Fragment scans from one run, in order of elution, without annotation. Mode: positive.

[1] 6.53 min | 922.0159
223.0743 | 0.04,
245.0646 | 0.05,
285.0284 | 0.03,
301.1394 | 0.49,
302.1403 | 0.13,
522.3082 | 0.04,
559.2299 | 0.03,
644.0040 | 0.06,
789.9476 | 0.03,
922.0161 | 1.00

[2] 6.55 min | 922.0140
146.9684 | 0.03,
301.1414 | 0.31,
302.1467 | 0.06,
308.9517 | 0.03,
312.2789 | 0.03,
521.2065 | 0.03,
594.2352 | 0.03,
644.0131 | 0.04,
677.9249 | 0.05,
922.0078 | 1.00

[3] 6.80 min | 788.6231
148.0042 | 0.14,
183.9745 | 0.02,
184.0169 | 0.02,
184.0728 | 1.00,
185.0756 | 0.12,
296.0973 | 0.02,
339.1523 | 0.03,
504.3081 | 0.02,
544.3005 | 0.11,
545.2938 | 0.03

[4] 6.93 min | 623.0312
331.9534 | 0.17,
393.9691 | 0.24,
413.9747 | 0.22,
415.9735 | 0.20,
455.9850 | 0.22,
475.9926 | 0.24,
477.9874 | 0.36,
540.0056 | 1.00,
558.0154 | 0.39,
623.0319 | 0.93

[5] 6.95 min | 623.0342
331.9540 | 0.12,
393.9712 | 0.26,
413.9747 | 0.16,
415.9759 | 0.17,
455.9853 | 0.25,
475.9985 | 0.18,
477.9903 | 0.42,
540.0090 | 1.00,
558.0141 | 0.31,
623.0328 | 0.84

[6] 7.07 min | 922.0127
177.1374 | 0.06,
226.9572 | 0.09,
271.0987 | 0.05,
301.1153 | 0.11,
301.1457 | 0.18,
402.8196 | 0.05,
504.3111 | 0.05,
570.2593 | 0.05,
789.9957 | 0.06,
922.0206 | 1.00

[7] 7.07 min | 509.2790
109.1000 | 0.05,
188.9850 | 0.06,
279.1160 | 0.07,
358.0887 | 0.05,
397.1423 | 0.07,
453.2150 | 0.16,
506.3666 | 0.05,
509.2719 | 1.00

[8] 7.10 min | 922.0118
126.0198 | 0.04,
147.0092 | 0.04,
147.0820 | 0.04,
170.0586 | 0.05,
301.1137 | 0.06,
301.1434 | 0.11,
812.5480 | 0.04,
922.0126 | 1.00

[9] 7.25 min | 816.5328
148.0060 | 0.36,
184.0728 | 1.00,
204.0307 | 0.18,
283.2423 | 0.12,
542.2983 | 0.13,
544.3060 | 0.54,
545.2852 | 0.16,
545.3128 | 0.17,
560.3059 | 0.13,
578.3121 | 0.16

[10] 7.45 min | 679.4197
138.0587 | 0.04,
158.9595 | 0.04,
171.0987 | 0.03,
184.0755 | 0.10,
200.9521 | 0.06,
282.8218 | 0.04,
336.9206 | 0.03,
676.5829 | 0.04,
677.4376 | 0.04,
679.4222 | 1.00

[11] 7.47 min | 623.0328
331.9512 | 0.15,
393.9694 | 0.24,
413.9759 | 0.22,
415.9761 | 0.21,
455.9879 | 0.33,
475.9882 | 0.21,
477.9909 | 0.45,
540.0073 | 1.00,
558.0168 | 0.45,
623.0312 | 0.91

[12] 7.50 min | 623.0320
331.9555 | 0.16,
393.9699 | 0.28,
413.9716 | 0.25,
415.9751 | 0.15,
455.9900 | 0.25,
475.9925 | 0.23,
477.9851 | 0.33,
540.0079 | 1.00,
558.0217 | 0.40,
623.0322 | 1.00

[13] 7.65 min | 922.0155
147.9997 | 0.09,
216.9184 | 0.06,
226.9557 | 0.09,
301.0681 | 0.06,
301.1377 | 0.07,
349.1715 | 0.05,
437.1907 | 0.07,
621.4407 | 0.06,
789.9750 | 0.06,
922.0092 | 1.00

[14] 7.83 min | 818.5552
126.0214 | 0.15,
148.0030 | 0.49,
173.9863 | 0.14,
184.0709 | 1.00,
204.0301 | 0.21,
522.3240 | 0.22,
526.2961 | 0.15,
544.3032 | 0.66,
545.3076 | 0.34,
578.3129 | 0.25

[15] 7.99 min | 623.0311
331.9521 | 0.21,
393.9648 | 0.32,
413.9757 | 0.23,
455.9865 | 0.28,
475.9914 | 0.31,
477.9889 | 0.49,
540.0031 | 1.00,
541.0134 | 0.18,
558.0119 | 0.43,
623.0361 | 0.91

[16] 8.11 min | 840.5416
173.9851 | 0.13,
184.0716 | 0.41,
542.2924 | 0.16,
544.3093 | 0.28,
582.2435 | 0.13,
584.3062 | 0.43,
585.2858 | 0.15,
838.4563 | 0.15,
838.5264 | 0.18,
840.5419 | 1.00

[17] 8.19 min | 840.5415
148.0022 | 0.15,
184.0716 | 0.47,
226.9508 | 0.16,
544.3039 | 0.25,
584.2967 | 0.43,
585.3030 | 0.14,
782.5753 | 0.15,
838.4731 | 0.14,
838.5215 | 0.21,
840.5424 | 1.00

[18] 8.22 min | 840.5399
148.0038 | 0.20,
184.0751 | 0.17,
226.9525 | 0.25,
544.3083 | 0.28,
562.3159 | 0.09,
582.2797 | 0.12,
584.2889 | 0.32,
585.3020 | 0.11,
838.5287 | 0.24,
840.5435 | 1.00

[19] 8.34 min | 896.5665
184.0768 | 0.09,
216.9292 | 0.13,
226.9465 | 0.08,
352.9047 | 0.08,
649.5178 | 0.10,
773.5117 | 0.07,
832.5788 | 0.10,
840.5355 | 0.18,
841.5353 | 0.07,
896.5632 | 1.00

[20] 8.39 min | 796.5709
126.0221 | 0.24,
175.1523 | 0.18,
184.0714 | 1.00,
185.0784 | 0.16,
201.1574 | 0.23,
216.9252 | 0.13,
323.2797 | 0.14,
504.3042 | 0.38,
505.3145 | 0.13,
522.3156 | 0.21

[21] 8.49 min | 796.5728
126.0204 | 0.28,
146.9848 | 0.10,
184.0736 | 1.00,
201.1617 | 0.14,
236.0582 | 0.18,
283.2347 | 0.10,
379.2914 | 0.14,
504.3180 | 0.32,
522.3253 | 0.48,
523.3202 | 0.12

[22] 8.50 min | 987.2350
126.0229 | 0.08,
146.9827 | 0.11,
184.0737 | 0.13,
216.9153 | 0.08,
226.9494 | 0.14,
782.5612 | 0.29,
783.5754 | 0.10,
784.5584 | 0.08,
985.2407 | 1.00,
987.2478 | 0.90

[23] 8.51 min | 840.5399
146.9819 | 0.11,
148.0043 | 0.08,
184.0659 | 0.07,
184.0750 | 0.08,
544.3096 | 0.20,
584.2988 | 0.88,
585.2932 | 0.22,
586.2968 | 0.09,
838.5285 | 0.09,
840.5425 | 1.00

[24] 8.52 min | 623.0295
393.9726 | 0.27,
413.9795 | 0.17,
415.9724 | 0.16,
455.9880 | 0.19,
476.0020 | 0.16,
477.9903 | 0.36,
540.0092 | 0.91,
541.0168 | 0.20,
558.0187 | 0.26,
623.0330 | 1.00

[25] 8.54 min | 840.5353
146.9785 | 0.09,
184.0678 | 0.08,
544.3039 | 0.12,
584.2036 | 0.06,
584.2974 | 0.82,
585.2930 | 0.27,
586.3013 | 0.08,
782.5494 | 0.08,
838.4982 | 0.06,
840.5424 | 1.00

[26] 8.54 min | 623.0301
393.9670 | 0.23,
413.9798 | 0.17,
415.9728 | 0.19,
455.9902 | 0.31,
475.9992 | 0.28,
477.9917 | 0.48,
540.0037 | 1.00,
541.0023 | 0.17,
558.0163 | 0.40,
623.0292 | 0.96

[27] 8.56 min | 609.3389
200.9509 | 0.48,
283.2578 | 0.24,
284.2676 | 0.10,
307.1924 | 0.07,
312.3018 | 0.08,
322.2256 | 0.06,
336.9297 | 0.09,
606.4719 | 0.06,
607.4423 | 0.07,
609.3411 | 1.00

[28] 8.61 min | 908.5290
146.9757 | 0.07,
351.2531 | 0.08,
584.2941 | 0.30,
585.3042 | 0.09,
782.5689 | 0.09,
840.5474 | 1.00,
841.4496 | 0.09,
841.5496 | 0.49,
842.5274 | 0.20,
905.5285 | 0.07

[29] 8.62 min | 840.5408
184.0731 | 0.03,
226.0159 | 0.03,
544.3105 | 0.08,
584.2035 | 0.07,
584.2992 | 0.78,
585.3055 | 0.24,
586.3084 | 0.10,
587.3026 | 0.03,
838.5200 | 0.04,
840.5394 | 1.00

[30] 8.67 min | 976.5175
239.1024 | 0.20,
299.0622 | 0.13,
359.0251 | 0.09,
429.0894 | 0.11,
584.2529 | 0.12,
584.3091 | 0.17,
585.2807 | 0.12,
840.5368 | 1.00,
841.5466 | 0.36,
842.5571 | 0.16

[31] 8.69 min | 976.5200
239.0873 | 0.17,
299.0523 | 0.10,
359.0199 | 0.10,
430.0793 | 0.09,
584.2834 | 0.15,
840.4044 | 0.10,
840.5446 | 1.00,
841.4233 | 0.09,
841.5503 | 0.47,
842.5333 | 0.26

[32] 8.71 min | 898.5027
218.9199 | 0.06,
584.3011 | 0.32,
585.3013 | 0.09,
586.3105 | 0.09,
723.4861 | 0.06,
773.5236 | 0.08,
840.5438 | 1.00,
841.5449 | 0.43,
842.5512 | 0.21,
896.5620 | 0.86

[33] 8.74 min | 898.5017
584.2372 | 0.11,
584.2996 | 0.31,
585.2964 | 0.11,
840.3615 | 0.07,
840.5403 | 1.00,
841.5417 | 0.60,
842.5355 | 0.20,
843.5363 | 0.08,
896.5689 | 0.94,
898.5083 | 0.18

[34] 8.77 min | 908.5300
200.9307 | 0.04,
226.9535 | 0.05,
584.2955 | 0.19,
585.3051 | 0.09,
782.5767 | 0.04,
840.5376 | 1.00,
841.3957 | 0.04,
841.5433 | 0.44,
842.5164 | 0.14,
843.5463 | 0.08

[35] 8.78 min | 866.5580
201.1572 | 0.09,
226.0156 | 0.08,
584.1415 | 0.08,
584.2018 | 0.08,
584.2982 | 1.00,
585.2950 | 0.24,
586.2906 | 0.11,
592.2696 | 0.08,
863.5873 | 0.11,
864.5289 | 0.15

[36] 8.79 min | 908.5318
584.2935 | 0.33,
585.2930 | 0.10,
782.5801 | 0.05,
840.2593 | 0.04,
840.3708 | 0.05,
840.4127 | 0.07,
840.5397 | 1.00,
841.5450 | 0.64,
842.5298 | 0.26,
843.5544 | 0.08

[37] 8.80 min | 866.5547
184.0755 | 0.06,
226.0096 | 0.07,
293.2088 | 0.07,
542.2988 | 0.07,
584.2944 | 0.71,
585.3023 | 0.20,
586.3002 | 0.08,
587.2947 | 0.06,
864.5250 | 0.06,
866.5576 | 1.00

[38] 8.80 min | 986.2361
239.0933 | 0.23,
299.0551 | 0.25,
301.0562 | 0.17,
355.0749 | 0.16,
584.3023 | 0.20,
782.5492 | 0.20,
840.5490 | 0.16,
866.5709 | 0.25,
867.5604 | 0.16,
986.2310 | 1.00

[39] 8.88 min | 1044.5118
226.9320 | 0.08,
430.9063 | 0.07,
544.3045 | 0.24,
562.3124 | 0.09,
584.3219 | 0.13,
840.5462 | 1.00,
841.5401 | 0.70,
842.5353 | 0.18,
866.4888 | 0.07,
866.5570 | 0.14

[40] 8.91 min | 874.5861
148.0031 | 0.23,
216.9212 | 0.08,
544.3091 | 1.00,
545.3082 | 0.26,
546.2705 | 0.11,
553.3739 | 0.08,
562.3175 | 0.44,
564.2988 | 0.10,
580.3303 | 0.19,
841.5646 | 0.08

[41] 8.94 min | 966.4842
239.0969 | 0.16,
299.0606 | 0.33,
355.0591 | 0.16,
359.0277 | 0.19,
360.0214 | 0.16,
584.3061 | 0.27,
840.5479 | 1.00,
841.5403 | 0.61,
842.5487 | 0.18,
897.5668 | 0.15

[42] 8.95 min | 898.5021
146.9821 | 0.05,
584.2981 | 0.25,
585.3065 | 0.08,
782.5660 | 0.05,
840.5430 | 1.00,
841.5490 | 0.45,
842.4987 | 0.06,
842.5540 | 0.17,
896.5719 | 0.47,
898.5105 | 0.12

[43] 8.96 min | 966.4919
227.0290 | 0.15,
239.0943 | 0.25,
299.0591 | 0.34,
301.0620 | 0.15,
359.0233 | 0.16,
584.3031 | 0.40,
840.5408 | 1.00,
841.5408 | 0.54,
842.5460 | 0.28,
896.5635 | 0.23

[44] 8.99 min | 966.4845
167.0546 | 0.15,
239.0936 | 0.15,
299.0605 | 0.35,
355.0645 | 0.19,
359.0269 | 0.18,
584.2973 | 0.38,
840.5389 | 1.00,
841.4745 | 0.12,
841.5396 | 0.44,
896.5778 | 0.17

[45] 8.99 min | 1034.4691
584.2911 | 0.08,
782.5827 | 0.08,
840.2775 | 0.08,
840.5463 | 1.00,
841.5401 | 0.47,
842.4755 | 0.08,
842.5316 | 0.07,
896.5132 | 0.09,
896.5792 | 0.12,
897.5807 | 0.11

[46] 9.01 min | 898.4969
584.2983 | 0.39,
585.2562 | 0.05,
585.2993 | 0.09,
832.5358 | 0.05,
840.3041 | 0.05,
840.5414 | 1.00,
841.5419 | 0.58,
842.5540 | 0.16,
843.5502 | 0.04,
896.5743 | 0.37

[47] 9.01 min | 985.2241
167.0577 | 0.44,
239.0926 | 0.66,
299.0656 | 1.00,
301.0657 | 0.38,
355.0616 | 0.48,
357.0617 | 0.31,
359.0265 | 0.36,
430.0780 | 0.30,
584.2969 | 0.33,
866.5475 | 0.41

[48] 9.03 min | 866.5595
216.9216 | 0.04,
226.0110 | 0.04,
226.9514 | 0.04,
582.2780 | 0.04,
584.1456 | 0.05,
584.2983 | 0.88,
585.2975 | 0.20,
586.2412 | 0.04,
586.2892 | 0.09,
866.5584 | 1.00

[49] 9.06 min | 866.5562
164.9250 | 0.04,
216.9204 | 0.03,
226.0092 | 0.06,
584.2959 | 0.73,
585.1705 | 0.03,
585.3016 | 0.19,
586.3016 | 0.06,
587.3036 | 0.03,
603.5449 | 0.03,
866.5533 | 1.00

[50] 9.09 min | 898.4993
226.9545 | 0.05,
584.2965 | 0.22,
585.2662 | 0.08,
585.3111 | 0.11,
840.5410 | 1.00,
841.4119 | 0.05,
841.4935 | 0.17,
841.5462 | 0.47,
842.5497 | 0.22,
896.5680 | 0.35

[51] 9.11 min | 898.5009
226.9478 | 0.08,
584.2248 | 0.09,
584.3008 | 0.48,
585.3048 | 0.18,
840.4039 | 0.10,
840.5424 | 1.00,
841.4344 | 0.11,
841.5463 | 0.54,
842.5656 | 0.17,
896.5777 | 0.39

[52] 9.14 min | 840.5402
148.0026 | 0.03,
169.9884 | 0.02,
226.0082 | 0.03,
544.2999 | 0.14,
545.3074 | 0.02,
584.2987 | 0.78,
585.2981 | 0.26,
586.2978 | 0.08,
587.3035 | 0.02,
840.5396 | 1.00

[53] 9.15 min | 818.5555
148.0026 | 0.26,
173.9852 | 0.08,
204.0289 | 0.05,
526.2920 | 0.19,
527.2922 | 0.05,
544.3063 | 1.00,
545.3138 | 0.32,
546.2990 | 0.10,
562.3218 | 0.09,
818.5637 | 0.06

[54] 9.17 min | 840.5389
148.0036 | 0.06,
226.0144 | 0.03,
226.9489 | 0.02,
544.3093 | 0.17,
562.3262 | 0.02,
584.1141 | 0.02,
584.2977 | 0.73,
585.3001 | 0.23,
586.2991 | 0.08,
840.5394 | 1.00

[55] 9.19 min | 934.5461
226.9518 | 0.11,
584.3010 | 0.14,
585.3049 | 0.07,
866.4308 | 0.09,
866.5570 | 1.00,
867.2769 | 0.09,
867.4622 | 0.07,
867.5565 | 0.47,
868.5651 | 0.39,
869.5809 | 0.09

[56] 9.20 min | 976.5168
225.0441 | 0.07,
299.0608 | 0.12,
355.0703 | 0.09,
359.0276 | 0.07,
584.2879 | 0.19,
585.3063 | 0.09,
840.3018 | 0.07,
840.5424 | 1.00,
841.5396 | 0.36,
842.5500 | 0.16

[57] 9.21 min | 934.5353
200.9389 | 0.05,
369.3341 | 0.04,
584.3000 | 0.15,
866.3886 | 0.11,
866.5573 | 1.00,
867.4042 | 0.04,
867.4941 | 0.11,
867.5585 | 0.31,
868.5718 | 0.15,
869.5517 | 0.05

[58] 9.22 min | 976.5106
239.0980 | 0.11,
299.0573 | 0.09,
355.0694 | 0.10,
429.0827 | 0.09,
584.3050 | 0.22,
585.3042 | 0.09,
840.5388 | 1.00,
841.5468 | 0.57,
842.5408 | 0.19,
843.5256 | 0.08

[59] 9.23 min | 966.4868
216.9199 | 0.12,
239.0855 | 0.19,
299.0665 | 0.24,
355.0735 | 0.14,
584.2994 | 0.26,
585.3074 | 0.17,
840.4232 | 0.15,
840.5473 | 1.00,
841.5401 | 0.52,
896.5715 | 0.21

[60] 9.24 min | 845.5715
148.0051 | 0.28,
526.2906 | 0.22,
544.2991 | 1.00,
545.3103 | 0.36,
584.2925 | 0.19,
585.2938 | 0.44,
586.2867 | 0.20,
586.3113 | 0.21,
841.5510 | 0.39,
842.5428 | 0.26

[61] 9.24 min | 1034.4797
226.9548 | 0.07,
584.2806 | 0.07,
584.3098 | 0.09,
782.5742 | 0.07,
840.5397 | 1.00,
841.5399 | 0.46,
842.5416 | 0.10,
843.5325 | 0.07,
896.5803 | 0.18,
897.5757 | 0.09

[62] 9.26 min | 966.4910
167.0555 | 0.18,
239.0898 | 0.11,
299.0582 | 0.20,
356.0714 | 0.13,
359.0423 | 0.13,
584.3056 | 0.32,
840.5446 | 1.00,
841.5400 | 0.50,
842.5482 | 0.18,
896.5721 | 0.22

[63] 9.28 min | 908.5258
226.9542 | 0.05,
584.2979 | 0.21,
585.2918 | 0.10,
782.5535 | 0.03,
840.3529 | 0.05,
840.5410 | 1.00,
841.5390 | 0.48,
842.4805 | 0.06,
842.5363 | 0.17,
843.5562 | 0.05

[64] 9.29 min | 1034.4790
226.9481 | 0.12,
584.2941 | 0.20,
832.6132 | 0.10,
840.3605 | 0.13,
840.4461 | 0.10,
840.5474 | 1.00,
841.5453 | 0.48,
842.5360 | 0.17,
896.5460 | 0.15,
896.5784 | 0.15

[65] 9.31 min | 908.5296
226.9558 | 0.08,
584.3002 | 0.21,
585.2790 | 0.07,
585.3173 | 0.06,
586.3039 | 0.06,
840.5381 | 1.00,
841.3945 | 0.04,
841.5466 | 0.47,
842.5467 | 0.22,
843.5320 | 0.06

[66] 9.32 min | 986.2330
225.0437 | 0.21,
226.9498 | 0.18,
239.0920 | 0.28,
299.0517 | 0.16,
301.0620 | 0.15,
356.0730 | 0.16,
431.0886 | 0.16,
866.5754 | 0.30,
867.5632 | 0.26,
986.2336 | 1.00

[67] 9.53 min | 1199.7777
355.0729 | 0.03,
371.1002 | 0.03,
840.5469 | 0.03,
866.5267 | 0.03,
866.5697 | 0.04,
867.5538 | 0.03,
868.5723 | 0.02,
1196.7231 | 0.02,
1197.7716 | 0.05,
1199.7762 | 1.00

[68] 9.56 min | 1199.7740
312.0403 | 0.05,
394.8765 | 0.08,
488.8531 | 0.05,
840.5239 | 0.09,
841.5247 | 0.09,
866.5468 | 0.18,
867.5619 | 0.12,
869.5268 | 0.06,
921.6113 | 0.05,
1199.7828 | 1.00

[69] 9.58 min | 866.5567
218.9248 | 0.06,
226.0105 | 0.05,
226.9503 | 0.06,
582.2719 | 0.04,
584.1752 | 0.05,
584.2193 | 0.08,
584.3000 | 0.65,
585.3087 | 0.22,
586.3109 | 0.08,
866.5620 | 1.00

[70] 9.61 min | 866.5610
216.9196 | 0.06,
226.9057 | 0.05,
226.9529 | 0.10,
573.4417 | 0.05,
582.2888 | 0.08,
584.2133 | 0.09,
584.2996 | 0.60,
585.2972 | 0.14,
586.3063 | 0.05,
866.5571 | 1.00

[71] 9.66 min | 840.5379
148.0009 | 0.05,
226.0148 | 0.05,
226.9518 | 0.13,
362.9251 | 0.06,
544.3092 | 0.15,
584.1825 | 0.07,
584.2972 | 0.98,
585.2892 | 0.23,
586.2925 | 0.09,
840.5372 | 1.00

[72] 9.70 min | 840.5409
216.9188 | 0.09,
226.9515 | 0.17,
294.9461 | 0.05,
362.9248 | 0.05,
544.3051 | 0.15,
584.1894 | 0.05,
584.2979 | 0.66,
585.3025 | 0.27,
586.3044 | 0.05,
840.5379 | 1.00

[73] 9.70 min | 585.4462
158.9618 | 0.05,
176.0642 | 0.08,
200.9486 | 0.05,
226.9485 | 0.11,
245.0708 | 0.06,
283.2657 | 0.10,
284.2497 | 0.05,
529.3774 | 0.08,
530.4092 | 0.05,
585.4506 | 1.00

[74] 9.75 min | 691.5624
158.9621 | 0.10,
216.9220 | 0.44,
218.9184 | 0.10,
226.9508 | 0.55,
323.1669 | 0.13,
323.2153 | 1.00,
324.2272 | 0.17,
352.8875 | 0.09,
553.4279 | 0.10,
691.5634 | 0.47

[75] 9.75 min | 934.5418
200.9528 | 0.19,
216.9212 | 0.26,
226.9509 | 0.11,
584.2021 | 0.08,
584.2938 | 0.17,
585.2968 | 0.13,
866.5573 | 1.00,
867.5572 | 0.41,
868.4939 | 0.10,
868.5455 | 0.18

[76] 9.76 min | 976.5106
164.9124 | 0.11,
208.8914 | 0.09,
216.9262 | 0.28,
226.9487 | 0.43,
299.0695 | 0.10,
584.2974 | 0.26,
840.5367 | 1.00,
841.5195 | 0.45,
842.5304 | 0.18,
842.5810 | 0.10

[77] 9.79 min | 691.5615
158.9615 | 0.27,
200.9519 | 0.10,
216.9204 | 0.65,
218.9205 | 0.10,
226.9536 | 0.63,
323.2173 | 1.00,
324.2229 | 0.13,
420.8886 | 0.08,
689.5528 | 0.11,
691.5613 | 0.35

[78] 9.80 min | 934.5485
158.9523 | 0.09,
226.9522 | 0.19,
326.9044 | 0.09,
584.2919 | 0.30,
866.5594 | 1.00,
867.5626 | 0.64,
868.5750 | 0.20,
930.2446 | 0.09,
931.2151 | 0.13,
932.2219 | 0.19

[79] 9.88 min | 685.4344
685.4340 | 1.00

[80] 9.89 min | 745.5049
134.8847 | 0.07,
200.9464 | 0.11,
218.9133 | 0.09,
226.9507 | 0.17,
415.2919 | 0.08,
685.3394 | 0.09,
685.4365 | 1.00,
686.4305 | 0.45,
687.2791 | 0.07,
687.4428 | 0.14

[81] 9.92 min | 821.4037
157.0695 | 0.09,
158.9670 | 0.11,
216.9218 | 0.39,
218.9151 | 0.10,
226.9478 | 0.29,
544.2904 | 0.13,
545.3030 | 0.11,
685.4346 | 1.00,
686.4347 | 0.25,
687.4349 | 0.09

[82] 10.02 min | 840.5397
158.9514 | 0.09,
225.9984 | 0.07,
226.9507 | 0.64,
294.9362 | 0.15,
362.9332 | 0.13,
430.9128 | 0.12,
544.3124 | 0.06,
584.2981 | 0.67,
585.3001 | 0.24,
840.5364 | 1.00

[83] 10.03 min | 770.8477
158.9656 | 0.28,
204.0616 | 0.05,
216.8983 | 0.06,
216.9203 | 0.09,
226.9510 | 1.00,
227.9608 | 0.06,
294.9431 | 0.06,
362.9228 | 0.23,
430.9045 | 0.05,
642.5179 | 0.05

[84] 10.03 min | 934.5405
216.9252 | 0.09,
226.9527 | 0.21,
321.2379 | 0.09,
362.9292 | 0.10,
412.8400 | 0.09,
584.3051 | 0.21,
585.2825 | 0.09,
866.5620 | 1.00,
867.5579 | 0.46,
868.5737 | 0.14

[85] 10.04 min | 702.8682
158.9630 | 0.24,
216.9213 | 0.08,
226.9520 | 1.00,
294.9179 | 0.08,
335.1743 | 0.04,
335.2226 | 0.23,
362.9296 | 0.06,
441.0083 | 0.03,
699.5478 | 0.04,
700.6144 | 0.05

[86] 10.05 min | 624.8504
158.9627 | 0.23,
216.9299 | 0.21,
218.9170 | 0.17,
226.9527 | 0.49,
455.9829 | 0.08,
477.9972 | 0.09,
540.0090 | 0.16,
621.9485 | 0.10,
622.0293 | 1.00,
623.0308 | 0.19

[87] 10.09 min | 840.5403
158.9638 | 0.12,
226.9507 | 1.00,
294.9409 | 0.12,
362.9207 | 0.22,
430.9127 | 0.09,
584.2907 | 0.52,
585.2885 | 0.16,
585.4477 | 0.08,
586.3098 | 0.08,
840.5356 | 0.71

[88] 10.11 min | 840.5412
158.9592 | 0.15,
200.9463 | 0.09,
216.9256 | 0.14,
226.9504 | 1.00,
294.9354 | 0.13,
362.9212 | 0.25,
430.9156 | 0.09,
584.3015 | 0.76,
585.3012 | 0.24,
840.5401 | 0.74

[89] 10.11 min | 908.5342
216.9211 | 0.15,
226.9490 | 0.61,
227.9559 | 0.14,
294.9402 | 0.15,
362.9241 | 0.36,
430.9166 | 0.14,
584.2878 | 0.17,
840.5369 | 1.00,
841.5250 | 0.31,
842.5244 | 0.16

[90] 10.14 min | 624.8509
158.9666 | 0.21,
216.9222 | 0.19,
226.9516 | 0.39,
289.9396 | 0.09,
477.9868 | 0.10,
485.6788 | 0.12,
540.0062 | 0.23,
621.9349 | 0.10,
622.0287 | 1.00,
623.0333 | 0.21

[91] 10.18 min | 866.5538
135.0016 | 0.09,
226.0147 | 0.08,
226.9487 | 0.25,
430.9077 | 0.07,
582.2841 | 0.10,
584.2944 | 0.54,
585.2622 | 0.08,
585.3026 | 0.14,
586.3204 | 0.11,
866.5647 | 1.00

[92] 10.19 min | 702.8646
158.9638 | 0.25,
200.9447 | 0.06,
226.9506 | 1.00,
227.9551 | 0.05,
294.9384 | 0.09,
335.2167 | 0.21,
336.2061 | 0.05,
362.9195 | 0.13,
430.9128 | 0.05,
700.6439 | 0.06

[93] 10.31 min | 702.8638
158.9585 | 0.16,
216.9186 | 0.06,
226.8963 | 0.07,
226.9501 | 1.00,
228.9605 | 0.05,
335.1908 | 0.07,
335.2174 | 0.05,
362.9023 | 0.12,
362.9320 | 0.11,
700.5753 | 0.05

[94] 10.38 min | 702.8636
158.9382 | 0.06,
158.9650 | 0.34,
216.9298 | 0.04,
226.9489 | 1.00,
227.9505 | 0.05,
294.9355 | 0.04,
335.2119 | 0.06,
362.9252 | 0.11,
363.9373 | 0.04,
699.5648 | 0.04

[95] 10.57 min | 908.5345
158.9645 | 0.17,
226.9513 | 1.00,
227.9489 | 0.12,
294.9341 | 0.14,
362.9236 | 0.37,
430.9154 | 0.41,
498.9007 | 0.18,
584.2958 | 0.21,
840.5333 | 0.60,
841.5443 | 0.36

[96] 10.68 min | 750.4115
200.9496 | 0.05,
216.9291 | 0.06,
226.9537 | 0.13,
709.2635 | 0.09,
709.3851 | 1.00,
710.3871 | 0.57,
711.2465 | 0.04,
711.3878 | 0.53,
712.3934 | 0.17,
713.3773 | 0.06

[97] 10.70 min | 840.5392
158.9641 | 0.13,
226.9509 | 1.00,
227.9639 | 0.05,
294.8893 | 0.05,
294.9421 | 0.14,
362.9246 | 0.12,
430.9232 | 0.11,
584.3020 | 0.25,
585.3003 | 0.10,
840.5400 | 0.27

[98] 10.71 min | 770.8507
158.9656 | 0.27,
200.9549 | 0.04,
226.9493 | 1.00,
294.9392 | 0.07,
322.9963 | 0.03,
362.9207 | 0.16,
430.9081 | 0.09,
499.1767 | 0.03,
544.4561 | 0.04,
727.4877 | 0.03

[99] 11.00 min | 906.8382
158.9670 | 0.10,
226.9515 | 1.00,
294.9371 | 0.17,
362.9197 | 0.34,
430.9126 | 0.23,
498.8945 | 0.07,
840.4418 | 0.07,
840.5320 | 0.24,
841.4919 | 0.09,
841.5379 | 0.12

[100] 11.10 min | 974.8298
158.9617 | 0.15,
226.9503 | 1.00,
294.9396 | 0.12,
362.8765 | 0.11,
362.9304 | 0.43,
430.9127 | 0.45,
584.2877 | 0.15,
840.4567 | 0.12,
840.5416 | 0.25,
841.5466 | 0.12

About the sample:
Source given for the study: animalia
Acquired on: maXis
Preparation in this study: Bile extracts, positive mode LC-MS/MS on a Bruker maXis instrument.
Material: bile
Method: positive mode LC-MS/MS, maXis
Data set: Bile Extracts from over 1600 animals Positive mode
